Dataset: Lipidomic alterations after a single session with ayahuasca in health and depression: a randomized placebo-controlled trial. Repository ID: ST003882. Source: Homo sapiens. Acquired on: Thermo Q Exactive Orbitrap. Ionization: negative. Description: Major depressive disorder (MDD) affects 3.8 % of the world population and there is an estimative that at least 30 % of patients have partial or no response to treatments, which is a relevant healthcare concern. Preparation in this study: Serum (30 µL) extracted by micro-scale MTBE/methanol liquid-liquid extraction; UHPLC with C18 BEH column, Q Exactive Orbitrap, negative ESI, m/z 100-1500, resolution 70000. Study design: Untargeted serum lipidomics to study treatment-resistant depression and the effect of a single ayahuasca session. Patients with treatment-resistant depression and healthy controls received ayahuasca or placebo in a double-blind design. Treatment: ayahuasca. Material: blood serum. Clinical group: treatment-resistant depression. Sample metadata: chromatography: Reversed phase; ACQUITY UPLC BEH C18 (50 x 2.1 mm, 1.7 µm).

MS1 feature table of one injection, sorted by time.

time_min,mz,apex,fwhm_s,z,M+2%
13.14,774.5438,1.4e5,5,-,-
13.16,100.9336,3.2e5,85,-,-
13.16,365.9561,2.6e5,12,-,-
13.16,345.1919,2.0e5,11,-,-
13.16,257.0518,2.0e5,7,-,-
13.16,329.2333,1.7e5,7,-,-
13.16,253.1073,1.6e5,7,-,-
13.17,269.1030,1.8e5,5,-,-
13.17,343.1399,1.7e5,5,-,-
13.17,375.1784,1.3e5,7,-,-
13.18,332.9203,3.9e5,19,-,-
13.18,116.9286,3.8e5,39,-,-
13.18,334.9174,2.6e5,19,-,-
13.18,206.9945,2.1e5,12,-,-
13.19,441.9422,3.3e5,15,-,-
13.19,277.9363,2.1e5,32,-,-
13.21,338.9372,3.9e5,13,-,-
13.21,209.0671,3.6e5,47,-,-
13.21,364.9787,2.6e5,14,-,-
13.21,416.9205,2.6e5,13,-,-
13.21,247.1187,2.4e5,8,-,-
13.21,406.2888,1.9e5,5,-,-
13.21,144.1111,1.7e5,7,-,-
13.22,306.0265,4.1e5,16,-,-
13.22,520.2810,4.0e5,23,-,-
13.22,359.9394,3.8e5,22,-,-
13.22,169.0506,2.9e5,25,-,-
13.22,303.1814,2.8e5,6,-,-
13.22,425.0534,2.3e5,22,-,-
13.22,340.9343,2.0e5,13,-,-
13.22,131.0713,1.9e5,7,-,-
13.22,341.1092,1.6e5,11,-,-
13.23,390.0007,4.0e5,14,-,-
13.23,709.0211,2.5e5,13,-,-
13.23,547.3113,2.5e5,16,-,-
13.23,479.3230,2.3e5,11,-,-
13.23,417.3222,1.9e5,5,-,-
13.24,225.9946,4.1e5,11,-,-
13.24,547.9900,3.6e5,17,-,-
13.24,250.9815,3.6e5,17,-,-
13.24,274.9716,3.3e5,6,-,-
13.24,159.9756,2.7e5,16,-,-
13.24,243.0874,2.7e5,49,-,-
13.24,551.0321,2.7e5,9,-,-
13.24,255.0488,2.5e5,8,-,-
13.24,443.0458,2.4e5,12,-,-
13.24,419.2283,2.4e5,14,-,-
13.24,443.2283,2.3e5,6,-,-
13.24,285.1708,2.3e5,4,-,-
13.24,531.2827,2.2e5,5,-,-
13.24,445.2080,2.0e5,6,-,-
13.24,283.1185,1.8e5,10,-,-
13.24,419.2649,1.8e5,10,-,-
13.25,444.9849,4.0e5,14,-,-
13.25,380.0326,3.8e5,27,-,-
13.25,602.9737,3.4e5,9,-,-
13.25,101.0608,2.9e5,25,-,-
13.25,203.0093,2.9e5,15,-,-
13.25,357.9681,2.7e5,12,-,-
13.25,591.3190,2.5e5,5,-,-
13.25,437.0269,2.5e5,11,-,-
13.25,194.9887,2.5e5,11,-,-
13.25,461.2392,2.3e5,9,-,-
13.25,551.3437,2.3e5,5,-,-
13.25,357.2281,1.9e5,6,-,-
13.25,168.0303,1.4e5,10,-,-
13.27,199.0455,4.3e5,20,-,-
13.27,287.0446,3.7e5,22,-,-
13.27,358.9461,3.6e5,11,-,-
13.27,187.0612,3.4e5,46,-,-
13.27,900.5943,2.7e5,8,-,-
13.27,678.9574,2.5e5,20,-,-
13.27,135.0452,2.3e5,59,-,-
13.27,429.2129,2.1e5,14,-,-
13.27,937.8962,1.8e5,6,-,-
13.27,234.1580,1.6e5,9,-,-
13.27,269.0644,1.4e5,7,-,-
13.28,615.3239,3.9e5,14,-,-
13.28,452.2940,3.8e5,17,-,-
13.28,483.0013,3.5e5,13,-,-
13.28,389.0766,3.4e5,18,-,-
13.28,225.0379,3.4e5,7,-,-
13.28,241.0567,3.2e5,19,-,-
13.28,286.0031,3.2e5,60,-,-
13.28,560.9886,2.3e5,16,-,-
13.28,403.2337,2.1e5,11,-,-
13.28,146.9690,1.8e5,5,-,-
13.28,868.6062,1.6e5,4,-,-
13.29,401.1815,2.2e5,4,-,-
13.29,684.5972,1.7e5,6,-,-
13.30,543.2840,2.9e5,11,-,-
13.30,129.9757,2.8e5,15,-,-
13.30,155.1077,2.7e5,9,-,-
13.30,297.0082,2.2e5,10,-,-
13.30,418.9691,2.1e5,14,-,-
13.30,196.9515,2.1e5,17,-,-
13.30,832.5476,2.0e5,3,-,-
13.31,209.0042,4.1e5,14,-,-
13.31,258.9842,4.0e5,15,-,-
13.31,546.0184,3.7e5,18,-,-
13.31,376.9540,3.6e5,11,-,-
13.31,199.0612,3.5e5,9,-,-
13.31,342.9490,3.0e5,15,-,-
13.31,424.9523,2.9e5,15,-,-
13.31,146.0539,2.8e5,14,-,-
13.31,314.9280,2.5e5,6,-,-
13.31,125.0608,2.5e5,16,-,-
13.31,315.0401,2.1e5,9,-,-
13.32,216.9203,3.3e5,11,-,-
13.32,303.0399,2.7e5,17,-,-
13.32,402.9977,2.5e5,15,-,-
13.32,506.9548,2.5e5,6,-,-
13.32,623.9754,2.3e5,15,-,-
13.32,412.9502,2.1e5,17,-,-
13.32,260.9813,2.0e5,9,-,-
13.32,141.0242,1.8e5,5,-,-
13.32,172.1424,1.8e5,4,-,-
13.32,210.9318,1.7e5,5,-,-
13.32,455.0139,1.6e5,9,-,-
13.34,208.9347,3.5e5,20,-,-
13.34,366.0335,3.4e5,20,-,-
13.34,149.0094,2.9e5,11,-,-
13.34,522.9680,2.1e5,17,-,-
13.34,511.3304,1.9e5,5,-,-
13.34,126.9051,1.8e5,9,-,-
13.34,192.9949,1.6e5,6,-,-
13.35,178.9429,4.2e5,12,-,-
13.35,613.0021,3.8e5,13,-,-
13.35,319.0338,2.9e5,21,-,-
13.36,516.9347,3.2e5,9,-,-
13.36,229.0447,2.3e5,14,-,-
13.36,412.8959,2.2e5,10,-,-
13.37,580.9691,3.5e5,13,-,-
13.37,385.0020,3.2e5,16,-,-
13.37,205.9619,2.8e5,14,-,-
13.37,183.0330,2.7e5,21,-,-
13.37,351.0159,2.6e5,14,-,-
13.37,315.1810,2.6e5,3,-,-
13.37,523.3307,2.0e5,8,-,-
13.37,326.9035,1.3e5,6,-,-
13.38,122.0611,3.1e5,12,-,-
13.40,336.9517,2.3e5,10,-,-
13.40,433.0190,2.2e5,10,-,-
13.40,508.9365,2.1e5,10,-,-
13.40,225.1135,2.1e5,3,-,-
13.40,270.9749,2.1e5,5,-,-
13.40,529.0378,1.8e5,11,-,-
13.40,335.9718,1.6e5,5,-,-
13.40,102.9569,1.4e5,6,-,-
13.41,361.9895,3.2e5,20,-,-
13.42,509.0050,4.0e5,8,-,-
13.42,416.9739,3.9e5,17,-,-
13.42,498.9663,3.7e5,7,-,-
13.42,336.9665,3.6e5,20,-,-
13.42,213.0769,3.4e5,55,-,-
13.42,189.9795,3.2e5,25,-,-
13.42,462.9690,3.1e5,8,-,-
13.42,188.9718,2.9e5,11,-,-
13.42,255.9488,2.5e5,14,-,-
13.42,260.9461,2.5e5,12,-,-
13.42,514.3044,2.3e5,9,-,-
13.42,232.9788,2.2e5,9,-,-
13.42,534.9852,1.9e5,4,-,-
13.42,357.9681,1.9e5,4,-,-
13.43,590.9391,3.9e5,8,-,-
13.43,173.9574,2.4e5,11,-,-
13.43,764.9743,2.1e5,7,-,-
13.43,330.9470,2.0e5,4,-,-
13.43,526.9874,1.6e5,6,-,-
13.45,219.9990,3.6e5,11,-,-
13.45,519.0313,3.4e5,10,-,-
13.45,748.9194,3.3e5,11,-,-
13.45,617.9586,2.7e5,8,-,-
13.45,912.9223,2.7e5,6,-,-
13.45,503.0248,2.7e5,9,-,-
13.45,510.9180,2.7e5,12,-,-
13.45,832.9117,2.6e5,8,-,-
13.45,352.9177,2.5e5,9,-,-
13.45,220.0106,1.8e5,5,-,-
13.46,518.9655,4.0e5,11,-,-
13.46,830.9200,3.2e5,8,-,-
13.46,682.0125,3.1e5,6,-,-
13.46,367.0289,2.7e5,21,-,-
13.46,194.9278,2.4e5,12,-,-
13.46,443.9822,2.0e5,9,-,-
13.46,583.0294,1.8e5,10,-,-
13.46,405.2130,1.5e5,5,-,-
13.47,380.0050,3.9e5,8,-,-
13.47,363.0075,3.7e5,5,-,-
13.47,636.9753,3.4e5,12,-,-
13.47,492.9606,3.2e5,16,-,-
13.47,157.0355,3.0e5,29,-,-
13.47,584.9911,2.7e5,12,-,-
13.47,763.0129,2.7e5,12,-,-
13.47,860.9932,2.3e5,4,-,-
13.48,502.9883,3.5e5,9,-,-
13.48,189.0073,3.5e5,17,-,-
13.48,738.9602,3.0e5,9,-,-
13.48,256.9461,2.6e5,9,-,-
13.48,188.0050,2.1e5,6,-,-
13.48,327.1808,2.1e5,7,-,-
13.48,535.9563,1.9e5,12,-,-
13.48,666.9937,1.4e5,8,-,-
13.49,552.9700,3.8e5,13,-,-
13.49,494.2241,2.6e5,4,-,-
13.49,371.2076,2.5e5,14,-,-
13.49,683.5943,2.1e5,5,-,-
13.51,670.5741,4.0e5,6,-,-
13.51,776.6152,3.4e5,7,-,-
13.51,197.9630,3.2e5,12,-,-
13.51,206.9803,2.8e5,16,-,-
13.51,536.2711,2.8e5,12,-,-
13.51,331.1763,2.6e5,12,-,-
13.51,482.2244,1.7e5,7,-,-
13.51,452.2141,1.7e5,6,-,-
13.51,367.1530,1.6e5,9,-,-
13.51,289.1295,1.6e5,8,-,-
13.52,376.9873,4.2e5,18,-,-
13.52,423.1792,3.1e5,8,-,-
13.52,542.9912,2.9e5,13,-,-
13.52,217.0914,2.8e5,4,-,-
13.52,467.2053,2.8e5,11,-,-
13.52,451.2107,2.7e5,12,-,-
13.52,365.1371,2.5e5,10,-,-
13.52,475.2546,2.4e5,8,-,-
13.52,411.1786,2.3e5,8,-,-
13.52,525.2468,2.2e5,9,-,-
13.52,552.2657,2.1e5,10,-,-
13.52,391.1973,1.9e5,7,-,-
13.52,347.1711,1.7e5,13,-,-
13.52,468.3067,1.7e5,4,-,-
13.52,200.9492,1.4e5,6,-,-
13.53,508.2396,2.5e5,9,-,-
13.53,675.9951,2.5e5,11,-,-
13.53,868.6066,2.4e5,8,-,-
13.53,403.1972,2.4e5,12,-,-
13.53,239.1288,2.1e5,23,-,-
13.53,429.2127,2.0e5,11,-,-
13.53,345.1918,1.9e5,12,-,-
13.53,540.2667,1.8e5,7,-,-
13.53,436.1823,1.7e5,4,-,-
13.53,340.2031,1.4e5,7,-,-
13.53,419.2651,1.2e5,10,-,-
13.54,220.0106,2.2e5,13,-,-
13.54,433.2081,2.1e5,7,-,-
13.54,212.1291,1.3e5,15,-,-
13.55,630.9585,2.0e5,11,-,-
13.55,691.9736,1.8e5,16,-,-
13.55,188.0051,1.8e5,12,-,-
13.55,389.2181,1.7e5,12,-,-
13.55,543.2831,1.4e5,7,-,-
13.57,566.2823,2.6e5,7,-,-
13.57,594.3128,2.6e5,9,-,-
13.57,503.2862,2.3e5,10,-,-
13.57,459.2599,2.3e5,18,-,-
13.57,509.2521,2.1e5,12,-,-
13.57,359.2076,2.1e5,15,-,-
13.57,333.1554,2.0e5,12,-,-
13.57,461.2389,1.9e5,12,-,-
13.57,319.1761,1.6e5,9,-,-
13.57,438.1981,1.4e5,7,-,-
13.57,457.2440,1.3e5,6,-,-
13.57,345.2281,1.1e5,8,-,-
13.58,216.9205,4.0e5,11,-,-
13.58,447.2233,2.8e5,7,-,-
13.58,445.2438,2.6e5,12,-,-
13.58,489.2704,2.2e5,14,-,-
13.58,401.1816,1.8e5,5,-,-
13.58,375.1663,1.4e5,10,-,-
13.58,538.2867,1.4e5,9,-,-
13.58,382.9816,1.3e5,10,-,-
13.58,361.1865,1.2e5,6,-,-
13.59,473.2753,3.0e5,9,-,-
13.59,389.1817,2.6e5,8,-,-
13.59,375.2023,2.5e5,12,-,-
13.59,371.1710,2.0e5,12,-,-
13.59,467.3148,1.9e5,11,-,-
13.59,188.9718,1.8e5,7,-,-
13.59,113.0608,1.8e5,15,-,-
13.59,475.2909,1.4e5,8,-,-
13.60,131.0713,2.8e5,20,-,-
13.60,378.0580,2.7e5,4,-,-
13.60,531.3167,2.0e5,12,-,-
13.60,403.2335,1.8e5,7,-,-
13.60,449.0976,1.7e5,18,-,-
13.60,303.1447,1.4e5,3,-,-
13.60,173.0454,1.4e5,12,-,-
13.60,361.2231,1.4e5,5,-,-
13.62,141.0226,3.7e5,15,-,-
13.62,419.2285,1.9e5,8,-,-
13.62,433.2444,1.9e5,10,-,-
13.62,357.1554,1.7e5,4,-,-
13.62,606.9855,1.6e5,10,-,-
13.62,517.3016,1.4e5,4,-,-
13.62,499.2910,1.4e5,8,-,-
13.62,868.6080,9.5e4,7,-,-
13.63,162.0196,2.8e5,7,-,-
13.63,403.2699,1.8e5,8,-,-
13.63,217.0754,1.7e5,9,-,-
13.64,225.1134,1.7e5,8,-,-
13.64,473.2388,1.7e5,7,-,-
13.64,362.0154,1.4e5,4,-,-
13.64,519.2800,1.2e5,10,-,-
13.64,385.0016,1.1e5,7,-,-
13.64,188.0101,1.0e5,11,-,-
13.64,111.0451,1.0e5,6,-,-
13.65,136.8630,2.9e5,14,-,-
13.65,141.0123,2.5e5,10,-,-
13.65,125.8998,2.4e5,13,-,-
13.65,198.1134,1.3e5,12,-,-
13.65,422.9348,1.1e5,7,-,-
13.66,216.9823,1.8e5,4,-,-
13.66,141.0243,1.2e5,14,-,-
13.68,117.0557,2.3e5,12,-,-
13.68,217.0246,1.1e5,9,-,-
13.68,225.1494,1.0e5,5,-,-
13.68,285.0333,9.9e4,7,-,-
13.68,159.0148,9.9e4,7,-,-
13.69,140.9734,1.7e5,4,-,-
13.69,475.2551,1.1e5,4,-,-
13.69,379.1978,1.0e5,4,-,-
13.69,380.0046,1.0e5,4,-,-
13.69,311.2225,9.6e4,13,-,-
13.70,141.0112,3.6e5,13,-,-
13.70,217.0912,2.5e5,5,-,-
13.70,467.2872,1.0e5,12,-,-
13.71,209.0042,1.5e5,10,-,-
13.71,137.0607,9.6e4,10,-,-
13.72,224.0231,1.5e5,8,-,-
13.74,174.0018,2.9e5,7,-,-
13.75,171.0274,1.9e5,5,-,-
13.75,141.0621,1.5e5,8,-,-
13.75,387.1657,7.6e4,5,-,-
13.75,139.0764,7.3e4,7,-,-
13.76,358.9344,3.9e5,4,-,-
13.76,434.9200,2.6e5,5,-,-
13.76,516.9228,2.3e5,2,-,-
13.76,125.9001,2.2e5,10,-,-
13.76,592.9093,2.0e5,4,-,-
13.76,247.0136,2.0e5,9,-,-
13.76,282.9482,1.8e5,7,-,-
13.76,127.8972,1.5e5,8,-,-
13.76,440.9370,1.3e5,6,-,-
13.76,674.9132,9.3e4,4,-,-
13.76,116.9285,9.1e4,10,-,-
13.76,336.8591,8.7e4,4,-,-
13.76,146.9829,6.9e4,7,-,-
13.78,117.0193,3.3e5,5,-,-
13.78,352.9172,3.3e5,5,-,-
13.78,178.9507,2.1e5,4,-,-
13.78,216.9195,1.8e5,10,-,-
13.78,260.9538,1.1e5,5,-,-
13.78,103.0400,9.9e4,10,-,-
13.78,237.9927,8.5e4,8,-,-
13.79,298.2468,1.0e5,13,-,-
13.79,336.9399,9.7e4,4,-,-
13.79,374.9082,9.1e4,4,-,-
13.79,260.8732,7.8e4,4,-,-
13.80,178.9631,2.7e5,9,-,-
13.80,216.9095,1.2e5,6,-,-
13.80,123.0564,7.3e4,6,-,-
13.80,251.1482,6.8e4,8,-,-
13.81,148.9701,1.9e5,15,-,-
13.81,271.1915,7.7e4,12,-,-
13.84,333.1556,6.5e4,10,-,-
13.85,147.9629,9.8e4,17,-,-
13.85,225.7958,9.1e4,7,-,-
13.85,340.2031,8.7e4,13,-,-
13.86,223.7982,1.3e5,11,-,-
13.86,412.8951,8.1e4,7,-,-
13.89,202.0293,1.1e5,4,-,-
13.89,375.1659,8.5e4,7,-,-
13.89,283.2277,6.6e4,9,-,-
13.90,229.1808,6.9e4,5,-,-
13.92,299.2227,6.6e4,12,-,-
13.94,261.1343,7.4e4,7,-,-
